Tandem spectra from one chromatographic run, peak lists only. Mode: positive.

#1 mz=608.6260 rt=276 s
  80.056/0.26
  87.045/0.22
  89.061/0.85
  90.064/0.05
  102.069/0.45
  117.092/0.10
  124.082/0.56
  131.072/0.08
  133.087/1.00
  134.091/0.06
  146.095/0.39
  155.101/0.30
  168.109/0.23
  175.098/0.05
  177.114/0.71
  178.118/0.05
  190.122/0.11
  199.127/0.22
  221.141/0.31
  243.154/0.11
  265.167/0.12
  309.194/0.05

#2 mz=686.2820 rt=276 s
  80.056/0.19
  87.045/0.22
  89.061/0.82
  102.069/0.34
  117.092/0.12
  124.082/0.42
  131.071/0.08
  133.087/1.00
  134.091/0.06
  146.095/0.34
  155.101/0.26
  168.108/0.22
  175.098/0.07
  177.114/0.66
  178.117/0.05
  190.122/0.13
  199.127/0.23
  212.135/0.07
  221.141/0.34
  243.154/0.14
  265.168/0.13
  309.194/0.06

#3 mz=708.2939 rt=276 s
  80.056/0.19
  87.045/0.22
  89.061/0.92
  102.069/0.32
  117.092/0.14
  124.082/0.40
  131.071/0.09
  133.087/1.00
  134.090/0.06
  146.095/0.35
  155.101/0.26
  166.092/0.05
  168.109/0.24
  175.097/0.07
  177.113/0.74
  190.122/0.12
  199.127/0.23
  212.135/0.08
  221.141/0.35
  243.154/0.15
  265.167/0.16
  309.193/0.07

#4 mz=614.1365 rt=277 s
  80.056/0.25
  87.045/0.20
  89.061/0.89
  90.064/0.04
  102.069/0.43
  117.092/0.10
  124.082/0.51
  131.071/0.07
  133.087/1.00
  134.091/0.06
  146.095/0.38
  155.101/0.28
  168.109/0.22
  175.097/0.07
  177.114/0.66
  178.117/0.04
  190.123/0.10
  199.127/0.22
  212.135/0.05
  221.141/0.29
  243.154/0.11
  265.167/0.09

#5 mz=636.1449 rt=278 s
  80.056/0.24
  87.045/0.21
  89.061/0.84
  102.069/0.35
  117.092/0.10
  124.082/0.51
  131.071/0.07
  133.087/1.00
  134.090/0.06
  144.078/0.06
  146.095/0.39
  155.100/0.27
  166.091/0.07
  168.108/0.21
  175.098/0.07
  177.113/0.71
  190.121/0.11
  199.126/0.19
  221.140/0.31
  243.153/0.11
  265.167/0.12
  309.191/0.06

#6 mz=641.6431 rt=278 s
  80.056/0.22
  87.045/0.20
  89.061/0.83
  102.069/0.38
  117.092/0.10
  124.082/0.46
  131.071/0.07
  133.087/1.00
  134.090/0.05
  146.095/0.39
  155.100/0.27
  166.092/0.05
  168.108/0.20
  175.097/0.07
  177.114/0.68
  178.116/0.05
  190.122/0.13
  199.127/0.22
  212.136/0.05
  221.140/0.31
  243.154/0.11
  265.167/0.10

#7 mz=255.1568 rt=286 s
  81.069/0.08
  91.053/0.05
  94.061/0.06
  95.083/0.06
  107.087/0.06
  121.066/0.10
  137.096/0.05
  149.094/0.06
  195.016/0.07
  195.136/0.07
  199.096/0.10
  221.090/0.06
  233.135/0.08
  240.123/0.08
  255.159/1.00

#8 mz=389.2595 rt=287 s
  97.065/0.14
  109.066/0.08
  131.086/0.04
  145.100/0.04
  159.115/0.05
  185.133/0.06
  197.133/0.05
  199.149/0.06
  209.134/0.06
  227.143/0.06
  253.160/0.04
  311.200/0.05
  323.237/0.32
  324.240/0.11
  333.221/0.08
  351.231/0.14
  352.242/0.06
  369.243/1.00
  370.245/0.28
  371.250/0.04
  387.254/0.63
  389.259/0.04

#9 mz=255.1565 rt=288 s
  87.046/0.04
  120.080/0.04
  129.070/0.07
  137.094/0.05
  141.074/0.05
  155.813/0.05
  179.040/0.08
  179.145/0.06
  197.048/0.07
  213.113/0.11
  215.144/0.04
  222.107/0.13
  229.169/0.08
  236.233/0.06
  240.184/0.05
  243.090/0.06
  249.128/0.09
  255.158/1.00

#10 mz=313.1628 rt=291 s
  95.048/0.08
  107.084/0.06
  155.108/0.09
  159.117/0.08
  165.129/0.08
  176.936/0.10
  184.993/0.09
  193.128/0.10
  197.148/0.06
  200.110/0.06
  202.119/0.09
  213.169/0.07
  255.083/0.09
  267.133/0.12
  277.222/0.07
  279.237/0.11
  293.144/0.09
  296.258/0.06
  300.034/0.09
  311.181/0.10
  311.227/0.08
  313.164/1.00

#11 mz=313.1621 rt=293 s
  91.053/0.06
  95.044/0.04
  108.089/0.04
  109.103/0.08
  157.122/0.04
  167.079/0.03
  177.109/0.08
  191.108/0.05
  195.089/0.04
  209.118/0.13
  210.092/0.05
  238.148/0.08
  255.130/0.03
  277.210/0.04
  293.206/0.04
  294.204/0.04
  295.149/0.04
  311.179/0.06
  313.163/1.00

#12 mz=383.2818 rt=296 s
  89.059/0.03
  171.138/1.00
  172.143/0.10
  365.258/0.12

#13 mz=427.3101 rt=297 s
  171.138/1.00
  172.141/0.10
  409.278/0.16
  410.281/0.04

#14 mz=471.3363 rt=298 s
  89.060/0.04
  171.138/1.00
  172.142/0.13
  453.305/0.22
  454.310/0.05
  469.204/0.03
  471.336/0.04

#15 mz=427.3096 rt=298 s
  171.138/1.00
  172.142/0.15
  409.279/0.14
  410.282/0.05

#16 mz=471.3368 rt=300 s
  133.086/0.03
  171.138/1.00
  172.141/0.08
  453.306/0.18
  454.309/0.05

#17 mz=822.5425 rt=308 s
  89.061/0.25
  133.086/0.31
  171.138/1.00
  172.139/0.15
  177.112/0.10
  199.118/0.05
  221.135/0.06
  280.180/0.05
  323.267/0.04
  325.187/0.04
  369.146/0.04
  398.725/0.04
  400.188/0.04
  423.771/0.04
  469.283/0.04
  579.290/0.04
  703.425/0.07
  705.362/0.05
  779.379/0.04
  805.516/0.05
  819.480/0.05
  822.542/0.87

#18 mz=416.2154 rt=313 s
  119.086/1.00
  120.089/0.14
  135.080/0.15
  147.065/0.03

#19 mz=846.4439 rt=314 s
  119.085/0.28
  133.083/0.24
  135.082/0.46
  147.068/0.10
  155.081/0.08
  161.115/0.07
  199.130/0.09
  218.157/0.08
  239.181/0.13
  259.160/0.11
  280.182/0.10
  281.137/0.12
  415.213/1.00
  416.213/0.30
  417.211/0.12
  432.243/0.49
  437.194/0.23
  438.204/0.17
  759.456/0.09
  768.430/0.08
  844.096/0.08
  844.353/0.11

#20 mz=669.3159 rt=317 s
  89.060/0.18
  124.082/0.11
  133.087/0.39
  155.097/0.14
  171.113/0.07
  177.109/0.11
  200.163/0.07
  221.149/0.09
  309.169/0.08
  335.163/0.10
  357.149/1.00
  358.154/0.23
  359.127/0.10
  429.235/0.07
  462.221/0.07
  473.377/0.07
  489.346/0.15
  567.886/0.10
  569.319/0.07
  569.414/0.07
  571.342/0.09
  669.318/0.24

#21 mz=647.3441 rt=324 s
  80.055/0.15
  87.040/0.11
  89.057/0.13
  124.083/0.17
  133.086/0.49
  156.100/0.10
  157.104/0.13
  177.116/0.42
  199.126/0.11
  221.137/0.15
  233.066/0.11
  271.163/0.27
  273.177/0.11
  287.192/0.13
  297.238/0.12
  335.163/1.00
  336.170/0.26
  337.177/0.17
  353.171/0.24
  354.182/0.11
  357.150/0.10
  645.414/0.25

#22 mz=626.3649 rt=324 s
  133.085/0.04
  177.111/0.03
  313.182/0.06
  314.184/0.04
  331.195/0.07
  331.952/0.04
  332.201/0.04
  456.989/0.03
  478.992/0.04
  540.999/0.06
  559.021/0.04
  622.028/0.11
  623.033/1.00
  624.036/0.28

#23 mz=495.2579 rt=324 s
  101.061/0.07
  119.086/0.16
  145.100/0.06
  175.146/0.23
  184.074/0.06
  185.033/0.07
  185.136/0.07
  193.152/0.08
  241.178/0.08
  304.042/0.07
  315.189/0.10
  317.173/0.12
  355.213/0.12
  359.221/0.08
  375.207/0.10
  377.191/0.18
  416.233/0.11
  435.230/0.23
  436.234/0.13
  437.216/0.25
  493.255/0.07
  495.260/1.00

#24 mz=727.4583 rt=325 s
  89.058/0.06
  133.087/0.09
  134.092/0.07
  146.095/0.10
  147.088/0.05
  168.107/0.13
  177.112/0.08
  294.830/0.06
  323.262/0.12
  358.288/0.08
  411.223/0.06
  413.269/0.23
  414.270/0.07
  415.284/1.00
  416.285/0.26
  417.255/0.07
  635.403/0.05
  666.321/0.05
  671.419/0.05
  724.318/0.07
  725.330/0.14
  725.449/0.05

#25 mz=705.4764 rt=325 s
  89.060/0.07
  131.085/0.04
  133.084/0.04
  147.117/0.03
  163.146/0.05
  221.145/0.04
  247.168/0.04
  339.267/0.07
  355.265/0.09
  357.280/1.00
  358.283/0.20
  373.272/0.08
  374.275/0.03
  375.291/0.12
  703.417/0.03

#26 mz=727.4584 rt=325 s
  89.061/0.11
  102.069/0.14
  133.086/0.11
  143.066/0.13
  221.141/0.16
  323.260/0.19
  357.279/0.19
  358.279/0.10
  375.271/0.07
  412.333/0.08
  413.265/0.16
  414.265/0.13
  415.282/1.00
  416.287/0.33
  433.294/0.13
  433.329/0.07
  607.312/0.11
  664.299/0.11
  667.277/0.07
  703.307/0.11
  724.329/0.09
  725.340/0.46

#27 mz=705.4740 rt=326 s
  89.060/0.06
  124.080/0.05
  133.085/0.04
  135.117/0.05
  145.108/0.04
  147.118/0.07
  175.148/0.06
  181.122/0.06
  195.138/0.06
  215.174/0.06
  263.200/0.05
  285.193/0.05
  339.270/0.09
  355.263/0.15
  356.262/0.06
  357.234/0.05
  357.280/1.00
  358.282/0.30
  359.285/0.06
  371.166/0.07
  373.276/0.37
  375.291/0.07

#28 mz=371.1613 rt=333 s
  81.071/0.46
  105.037/0.48
  121.068/0.52
  122.069/0.46
  123.118/0.37
  173.095/0.41
  185.030/0.67
  233.192/0.56
  249.179/0.52
  268.262/0.43
  269.205/1.00
  283.036/0.74
  286.017/0.56
  295.773/0.54
  318.296/0.35
  323.225/0.33
  329.193/0.91
  340.005/0.48
  345.210/0.46
  346.216/0.37
  352.248/0.63
  369.246/0.46

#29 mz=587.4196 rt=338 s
  89.060/0.04
  133.087/0.04
  199.170/1.00
  200.173/0.12
  569.390/0.26
  570.393/0.07
  587.420/0.19

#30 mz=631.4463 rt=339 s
  89.061/0.05
  133.085/0.05
  199.170/1.00
  200.172/0.13
  613.418/0.14
  614.419/0.05
  631.447/0.18

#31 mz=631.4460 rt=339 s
  89.061/0.05
  133.086/0.06
  199.170/1.00
  200.173/0.12
  613.416/0.20
  614.418/0.08
  631.446/0.27

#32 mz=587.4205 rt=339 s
  89.059/0.06
  133.087/0.05
  199.170/1.00
  200.173/0.12
  569.390/0.15
  570.396/0.05
  587.418/0.15

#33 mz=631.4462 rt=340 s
  89.061/0.04
  133.086/0.05
  177.114/0.04
  199.170/1.00
  200.173/0.14
  613.416/0.21
  614.420/0.07
  631.446/0.27

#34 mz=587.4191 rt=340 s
  89.060/0.05
  133.087/0.06
  177.114/0.04
  199.169/1.00
  200.174/0.14
  569.390/0.16
  570.393/0.04
  587.420/0.12

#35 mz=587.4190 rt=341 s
  89.060/0.05
  133.087/0.05
  177.111/0.03
  199.170/1.00
  200.173/0.14
  569.392/0.16
  570.394/0.05
  587.421/0.13

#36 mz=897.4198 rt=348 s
  89.059/0.28
  93.072/0.13
  119.086/0.29
  129.072/0.25
  133.084/0.23
  211.154/0.13
  221.134/0.14
  277.196/0.17
  285.120/0.17
  337.213/0.14
  597.305/0.15
  618.387/0.14
  657.336/0.22
  691.424/0.14
  717.301/0.14
  763.298/0.15
  817.397/0.14
  837.384/0.26
  839.367/0.14
  841.389/0.15
  894.450/0.14
  897.407/1.00

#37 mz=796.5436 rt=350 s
  87.045/0.15
  89.061/0.16
  97.064/0.06
  124.081/0.06
  155.099/0.06
  178.119/0.06
  183.119/0.07
  226.122/0.06
  232.131/0.11
  297.230/0.06
  313.272/0.12
  328.153/0.06
  371.160/0.06
  415.269/0.06
  433.242/0.07
  437.296/0.06
  454.300/0.15
  476.284/0.08
  679.340/0.06
  718.493/0.06
  737.368/0.06
  796.547/1.00

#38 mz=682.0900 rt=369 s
  87.045/0.18
  89.060/0.97
  117.092/0.15
  131.073/0.16
  133.086/1.00
  144.079/0.23
  177.113/0.50
  178.115/0.15
  188.105/0.27
  243.159/0.17
  247.204/0.29
  291.233/0.31
  333.214/0.17
  451.232/0.19
  674.757/0.18
  675.095/0.26
  678.784/0.16
  678.951/0.16
  679.424/0.37
  680.102/0.62
  680.432/0.87
  682.084/0.77

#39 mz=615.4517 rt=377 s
  89.060/0.05
  133.086/0.07
  177.112/0.04
  227.201/1.00
  228.204/0.16
  597.421/0.19
  598.424/0.07
  615.452/0.22

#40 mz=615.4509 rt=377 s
  89.060/0.05
  133.086/0.06
  177.112/0.04
  227.201/1.00
  228.205/0.16
  597.422/0.22
  598.425/0.08
  615.451/0.25

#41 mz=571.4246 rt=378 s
  89.060/0.04
  133.086/0.05
  227.201/1.00
  228.204/0.14
  553.396/0.17
  554.398/0.05
  571.425/0.10

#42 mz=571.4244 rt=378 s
  89.060/0.03
  133.086/0.05
  227.201/1.00
  228.204/0.14
  553.395/0.16
  554.398/0.05
  571.424/0.09

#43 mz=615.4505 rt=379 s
  89.060/0.05
  133.086/0.05
  227.201/1.00
  228.204/0.17
  597.421/0.13
  598.424/0.04
  615.451/0.15

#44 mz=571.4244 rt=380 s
  89.060/0.05
  133.086/0.05
  227.201/1.00
  228.204/0.16
  553.395/0.17
  554.397/0.06
  571.425/0.10

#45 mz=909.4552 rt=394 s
  131.089/0.05
  133.103/0.04
  170.105/0.04
  201.165/0.05
  283.254/0.04
  467.264/0.05
  549.322/0.09
  550.321/0.06
  609.340/0.04
  669.352/0.08
  729.374/0.10
  730.395/0.04
  789.417/0.07
  790.399/0.05
  809.549/0.06
  809.582/0.06
  849.423/0.18
  905.545/0.04
  906.503/0.10
  906.630/0.04
  907.580/0.05
  909.447/1.00

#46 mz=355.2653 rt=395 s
  83.088/0.22
  107.090/0.10
  123.114/0.11
  129.072/0.15
  137.142/0.13
  139.074/0.11
  155.103/0.10
  213.173/0.12
  215.176/0.26
  229.156/0.12
  239.188/0.12
  280.187/0.11
  309.261/0.21
  310.261/0.19
  313.293/0.18
  319.245/0.13
  326.714/0.11
  331.305/0.31
  332.302/0.10
  337.247/0.18
  353.188/0.14
  355.269/1.00

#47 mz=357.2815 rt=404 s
  95.086/0.09
  115.075/0.11
  121.103/0.13
  128.061/0.09
  133.103/0.32
  136.119/0.08
  141.108/0.08
  145.109/0.10
  147.114/0.13
  159.116/0.15
  167.115/0.09
  201.169/0.08
  216.190/0.09
  229.198/0.09
  237.133/0.12
  243.220/0.15
  261.181/0.13
  275.199/0.14
  333.311/0.09
  355.278/0.50
  355.317/0.08
  357.281/1.00

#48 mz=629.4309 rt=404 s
  80.053/0.02
  95.085/0.02
  109.100/0.04
  133.084/0.03
  171.104/0.03
  227.201/0.12
  229.209/0.02
  255.240/0.06
  257.229/0.02
  272.213/0.03
  291.219/0.03
  298.172/0.03
  331.180/0.03
  411.257/0.03
  489.780/0.02
  612.703/0.02
  626.395/0.05
  626.499/0.04
  626.867/0.04
  627.003/0.03
  627.413/0.05
  629.423/1.00

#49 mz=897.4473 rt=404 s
  187.142/0.06
  223.152/0.06
  227.199/0.09
  242.286/0.06
  597.340/0.12
  657.363/0.09
  658.377/0.06
  715.408/0.07
  717.371/0.07
  777.411/0.14
  778.404/0.06
  835.451/0.08
  837.434/0.19
  838.417/0.09
  839.437/0.07
  841.469/0.06
  893.496/0.06
  893.575/0.09
  894.496/0.06
  895.465/0.61
  895.607/0.11
  897.451/1.00

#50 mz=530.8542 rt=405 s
  117.053/0.05
  133.087/0.17
  146.093/0.06
  177.111/0.08
  210.117/0.09
  231.214/0.12
  248.218/0.06
  255.198/0.10
  255.233/1.00
  256.233/0.21
  276.161/0.05
  293.207/0.05
  295.692/0.07
  315.217/0.05
  387.098/0.05
  471.293/0.06
  485.318/0.06
  519.864/0.06
  522.341/0.06
  525.291/0.06
  528.320/0.09
  529.329/0.43

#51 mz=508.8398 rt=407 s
  87.043/0.05
  89.061/0.16
  109.099/0.06
  117.090/0.03
  133.088/0.12
  144.076/0.05
  147.114/0.06
  177.117/0.06
  183.217/0.04
  188.102/0.06
  199.129/0.05
  210.116/0.04
  211.208/0.05
  227.201/0.15
  228.201/0.03
  232.133/0.04
  255.233/1.00
  256.234/0.20
  387.252/0.09
  500.336/0.05
  500.825/0.06
  507.292/0.23

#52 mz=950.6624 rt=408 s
  89.059/0.07
  133.088/0.10
  177.110/0.06
  255.231/1.00
  256.234/0.20
  727.407/0.04
  950.664/0.54

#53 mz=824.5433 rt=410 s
  255.232/0.05
  256.233/0.03
  257.240/0.01
  595.329/0.03
  820.586/0.03
  821.513/0.01
  821.589/0.02
  824.543/1.00

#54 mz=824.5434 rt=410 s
  255.232/0.06
  256.236/0.03
  257.239/0.01
  595.329/0.03
  820.593/0.04
  821.591/0.02
  824.542/1.00

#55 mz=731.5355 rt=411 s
  89.060/0.05
  133.087/0.05
  177.111/0.03
  255.232/1.00
  256.236/0.19
  713.506/0.06
  731.534/0.20

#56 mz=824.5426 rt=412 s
  255.231/0.04
  256.236/0.04
  257.240/0.02
  595.328/0.02
  820.591/0.05
  821.595/0.02
  824.543/1.00

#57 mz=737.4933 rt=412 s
  735.488/1.00
  737.494/0.10

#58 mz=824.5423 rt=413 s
  255.233/0.04
  256.236/0.03
  257.237/0.02
  595.330/0.02
  820.594/0.04
  821.585/0.02
  822.603/0.01
  824.544/1.00

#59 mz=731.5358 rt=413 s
  89.060/0.06
  133.087/0.06
  255.232/1.00
  256.236/0.18
  713.506/0.08
  731.534/0.22

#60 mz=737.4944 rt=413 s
  735.487/1.00
  737.493/0.10

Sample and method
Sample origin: Homo sapiens
Acquired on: maXis impact HD
Sample: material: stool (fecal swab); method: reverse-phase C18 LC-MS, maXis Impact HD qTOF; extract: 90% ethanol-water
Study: American Gut Phase 1 - Metabolomics
Repository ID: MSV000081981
